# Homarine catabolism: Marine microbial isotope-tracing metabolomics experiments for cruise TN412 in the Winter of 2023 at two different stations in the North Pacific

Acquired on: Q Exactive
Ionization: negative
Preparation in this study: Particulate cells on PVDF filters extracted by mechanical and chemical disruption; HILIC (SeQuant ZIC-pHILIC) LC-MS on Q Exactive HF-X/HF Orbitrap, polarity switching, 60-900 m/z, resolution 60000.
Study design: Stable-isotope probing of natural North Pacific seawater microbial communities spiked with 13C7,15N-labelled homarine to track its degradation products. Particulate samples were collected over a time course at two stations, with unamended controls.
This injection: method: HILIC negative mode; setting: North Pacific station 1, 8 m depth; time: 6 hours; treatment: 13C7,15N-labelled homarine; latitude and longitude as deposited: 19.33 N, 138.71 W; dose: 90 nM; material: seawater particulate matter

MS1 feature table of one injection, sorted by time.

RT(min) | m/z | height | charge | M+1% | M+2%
0.96 | 283.630 | 4.1e4 | - | - | -
0.98 | 61.036 | 7.2e4 | - | - | -
0.98 | 76.003 | 6.4e4 | - | - | -
0.98 | 212.132 | 6.2e4 | - | - | -
0.98 | 199.170 | 4.4e4 | - | - | -
0.99 | 68.024 | 6.8e4 | - | - | -
0.99 | 160.087 | 4.8e4 | - | - | -
1.01 | 146.071 | 4.5e5 | - | - | -
1.01 | 177.078 | 4.1e5 | - | - | -
1.01 | 93.008 | 3.7e5 | - | - | -
1.01 | 108.019 | 3.0e5 | - | - | -
1.01 | 69.008 | 2.8e5 | - | - | -
1.01 | 200.094 | 2.2e5 | - | - | -
1.01 | 158.046 | 1.8e5 | - | - | -
1.01 | 188.094 | 1.8e5 | - | - | -
1.01 | 196.062 | 1.7e5 | - | - | -
1.01 | 117.045 | 1.4e5 | - | - | -
1.01 | 204.089 | 1.4e5 | - | - | -
1.01 | 117.020 | 1.3e5 | - | - | -
1.01 | 115.029 | 1.2e5 | - | - | -
1.01 | 229.084 | 1.0e5 | - | - | -
1.01 | 218.105 | 9.9e4 | - | - | -
1.01 | 158.035 | 7.3e4 | - | - | -
1.01 | 172.051 | 7.2e4 | - | - | -
1.01 | 177.041 | 6.0e4 | - | - | -
1.01 | 115.039 | 5.1e4 | - | - | -
1.01 | 336.889 | 4.9e4 | - | - | -
1.01 | 228.100 | 4.6e4 | - | - | -
1.02 | 135.055 | 2.1e5 | - | - | -
1.02 | 137.046 | 1.0e5 | - | - | -
1.02 | 119.048 | 8.8e4 | - | - | -
1.02 | 64.018 | 6.9e4 | - | - | -
1.02 | 103.029 | 6.0e4 | - | - | -
1.02 | 95.979 | 5.1e4 | - | - | -
1.04 | 255.100 | 7.7e4 | - | - | -
1.04 | 251.105 | 6.6e4 | - | - | -
1.04 | 240.089 | 5.4e4 | - | - | -
1.04 | 283.637 | 5.2e4 | - | - | -
1.05 | 170.996 | 5.8e4 | - | - | -
1.07 | 152.082 | 6.6e4 | - | - | -
1.07 | 473.283 | 5.4e4 | - | - | -
1.07 | 185.046 | 4.4e4 | - | - | -
1.09 | 149.046 | 3.0e5 | - | - | -
1.09 | 155.035 | 1.2e5 | - | - | -
1.09 | 137.054 | 9.1e4 | - | - | -
1.09 | 176.057 | 9.1e4 | - | - | -
1.09 | 151.070 | 7.6e4 | - | - | -
1.09 | 172.070 | 6.1e4 | - | - | -
1.09 | 227.044 | 4.1e4 | - | - | -
1.10 | 116.927 | 2.7e5 | - | - | -
1.10 | 143.035 | 9.7e4 | - | - | -
1.10 | 89.023 | 5.6e4 | - | - | -
1.13 | 73.016 | 9.4e4 | - | - | -
1.15 | 61.005 | 8.3e4 | - | - | -
1.15 | 129.091 | 6.0e4 | - | - | -
1.16 | 312.902 | 5.0e4 | - | - | -
1.16 | 128.034 | 4.4e4 | - | - | -
1.18 | 67.029 | 3.6e5 | - | - | -
1.18 | 122.071 | 1.6e5 | - | - | -
1.18 | 201.089 | 9.3e4 | - | - | -
1.18 | 193.073 | 8.8e4 | - | - | -
1.18 | 83.043 | 8.0e4 | - | - | -
1.18 | 93.028 | 7.9e4 | - | - | -
1.18 | 159.030 | 7.8e4 | - | - | -
1.18 | 134.054 | 7.7e4 | - | - | -
1.18 | 187.081 | 7.3e4 | - | - | -
1.18 | 226.073 | 7.3e4 | - | - | -
1.18 | 231.100 | 7.0e4 | - | - | -
1.18 | 145.059 | 4.9e4 | - | - | -
1.18 | 148.112 | 4.7e4 | - | - | -
1.18 | 149.035 | 4.6e4 | - | - | -
1.18 | 232.084 | 4.2e4 | - | - | -
1.19 | 178.062 | 8.0e4 | - | - | -
1.19 | 117.020 | 7.5e4 | - | - | -
1.19 | 222.078 | 5.5e4 | - | - | -
1.21 | 80.024 | 7.6e4 | - | - | -
1.21 | 154.061 | 6.9e4 | - | - | -
1.21 | 64.005 | 5.4e4 | - | - | -
1.21 | 64.018 | 5.4e4 | - | - | -
1.21 | 207.088 | 4.2e4 | - | - | -
1.22 | 190.073 | 2.1e5 | - | - | -
1.22 | 134.059 | 1.1e5 | - | - | -
1.22 | 61.027 | 8.7e4 | - | - | -
1.22 | 158.054 | 7.0e4 | - | - | -
1.22 | 149.071 | 5.7e4 | - | - | -
1.22 | 176.065 | 4.2e4 | - | - | -
1.24 | 89.013 | 3.2e5 | - | - | -
1.24 | 119.060 | 2.6e5 | - | - | -
1.24 | 187.062 | 2.3e5 | - | - | -
1.24 | 184.062 | 1.9e5 | - | - | -
1.24 | 148.062 | 1.7e5 | - | - | -
1.24 | 142.040 | 1.7e5 | - | - | -
1.24 | 230.105 | 1.3e5 | - | - | -
1.24 | 176.082 | 1.3e5 | - | - | -
1.24 | 169.051 | 1.3e5 | - | - | -
1.24 | 199.073 | 1.2e5 | - | - | -
1.24 | 179.057 | 9.7e4 | - | - | -
1.24 | 191.057 | 8.6e4 | - | - | -
1.24 | 180.077 | 7.4e4 | - | - | -
1.24 | 80.916 | 5.7e4 | - | - | -
1.24 | 228.100 | 4.9e4 | - | - | -
1.25 | 367.883 | 5.5e4 | - | - | -
1.27 | 61.998 | 1.1e5 | - | - | -
1.27 | 61.005 | 5.2e4 | - | - | -
1.28 | 202.073 | 2.2e5 | - | - | -
1.28 | 336.328 | 8.2e4 | - | - | -
1.28 | 188.082 | 6.8e4 | - | - | -
1.28 | 129.045 | 6.7e4 | - | - | -
1.28 | 252.100 | 6.5e4 | - | - | -
1.28 | 429.073 | 6.0e4 | - | - | -
1.28 | 134.046 | 5.6e4 | - | - | -
1.28 | 311.169 | 4.2e4 | - | - | -
1.30 | 183.067 | 1.8e5 | - | - | -
1.30 | 95.060 | 1.3e5 | - | - | -
1.30 | 223.073 | 7.4e4 | - | - | -
1.30 | 240.100 | 5.1e4 | - | - | -
1.30 | 282.111 | 4.8e4 | - | - | -
1.30 | 146.024 | 4.8e4 | - | - | -
1.31 | 61.001 | 4.1e5 | - | - | -
1.31 | 123.067 | 1.9e5 | - | - | -
1.31 | 147.056 | 8.5e4 | - | - | -
1.31 | 253.121 | 4.8e4 | - | - | -
1.31 | 215.068 | 4.6e4 | - | - | -
1.33 | 351.045 | 1.9e5 | - | - | -
1.33 | 176.046 | 6.1e4 | - | - | -
1.33 | 185.046 | 5.9e4 | - | - | -
1.33 | 149.054 | 5.8e4 | - | - | -
1.33 | 92.026 | 5.3e4 | - | - | -
1.33 | 190.062 | 4.9e4 | - | - | -
1.34 | 365.061 | 8.0e4 | - | - | -
1.36 | 175.098 | 5.0e4 | - | - | -
1.36 | 97.003 | 4.7e4 | - | - | -
1.38 | 172.062 | 3.9e5 | - | - | -
1.38 | 210.078 | 2.0e5 | - | - | -
1.38 | 107.037 | 1.7e5 | - | - | -
1.38 | 201.078 | 1.7e5 | - | - | -
1.38 | 114.935 | 7.0e4 | - | - | -
1.38 | 242.105 | 6.9e4 | - | - | -
1.38 | 215.094 | 6.1e4 | - | - | -
1.38 | 278.116 | 4.8e4 | - | - | -
1.38 | 90.034 | 4.8e4 | - | - | -
1.38 | 112.059 | 4.6e4 | - | - | -
1.38 | 96.019 | 4.4e4 | - | - | -
1.38 | 197.058 | 4.1e4 | - | - | -
1.39 | 301.048 | 1.9e5 | - | - | -
1.39 | 119.024 | 1.9e5 | - | - | -
1.39 | 256.236 | 1.8e5 | - | - | -
1.39 | 225.089 | 1.8e5 | - | - | -
1.39 | 108.039 | 1.5e5 | - | - | -
1.39 | 79.029 | 1.5e5 | - | - | -
1.39 | 174.067 | 1.4e5 | - | - | -
1.39 | 170.072 | 6.1e4 | - | - | -
1.39 | 445.212 | 5.9e4 | - | - | -
1.39 | 82.048 | 5.0e4 | - | - | -
1.39 | 254.116 | 4.2e4 | - | - | -
1.41 | 287.033 | 8.2e4 | - | - | -
1.41 | 257.116 | 6.6e4 | - | - | -
1.41 | 217.084 | 5.3e4 | - | - | -
1.41 | 546.825 | 4.2e4 | - | - | -
1.42 | 189.089 | 8.7e4 | - | - | -
1.42 | 315.064 | 8.2e4 | - | - | -
1.42 | 160.070 | 6.9e4 | - | - | -
1.42 | 132.039 | 6.3e4 | - | - | -
1.42 | 108.032 | 5.9e4 | - | - | -
1.44 | 124.059 | 6.1e4 | - | - | -
1.44 | 129.091 | 5.2e4 | - | - | -
1.44 | 312.012 | 4.9e4 | - | - | -
1.45 | 387.170 | 8.3e4 | - | - | -
1.45 | 61.036 | 7.7e4 | - | - | -
1.45 | 309.171 | 7.7e4 | - | - | -
1.45 | 93.020 | 6.5e4 | - | - | -
1.45 | 227.202 | 6.0e4 | - | - | -
1.45 | 180.077 | 5.9e4 | - | - | -
1.45 | 195.067 | 5.2e4 | - | - | -
1.45 | 214.109 | 4.2e4 | - | - | -
1.47 | 293.176 | 1.7e5 | - | - | -
1.47 | 80.011 | 1.7e5 | - | - | -
1.47 | 61.004 | 4.4e4 | - | - | -
1.47 | 264.101 | 4.2e4 | - | - | -
1.48 | 237.036 | 1.2e5 | - | - | -
1.48 | 179.093 | 7.2e4 | - | - | -
1.48 | 115.039 | 5.8e4 | - | - | -
1.48 | 207.088 | 4.8e4 | - | - | -
1.51 | 76.987 | 2.9e5 | - | - | -
1.51 | 138.030 | 8.8e4 | - | - | -
1.51 | 185.154 | 7.4e4 | - | - | -
1.53 | 199.170 | 1.3e5 | - | - | -
1.53 | 329.128 | 7.9e4 | - | - | -
1.53 | 101.023 | 5.8e4 | - | - | -
1.54 | 114.935 | 6.9e4 | - | - | -
1.54 | 401.088 | 4.2e4 | - | - | -
1.56 | 122.054 | 7.5e4 | - | - | -
1.56 | 72.992 | 6.5e4 | - | - | -
1.56 | 83.043 | 6.3e4 | - | - | -
1.56 | 101.035 | 5.7e4 | - | - | -
1.56 | 126.030 | 5.4e4 | - | - | -
1.56 | 238.127 | 5.4e4 | - | - | -
1.56 | 152.082 | 5.1e4 | - | - | -
1.58 | 162.982 | 1.3e5 | - | - | -
1.58 | 118.991 | 1.0e5 | - | - | -
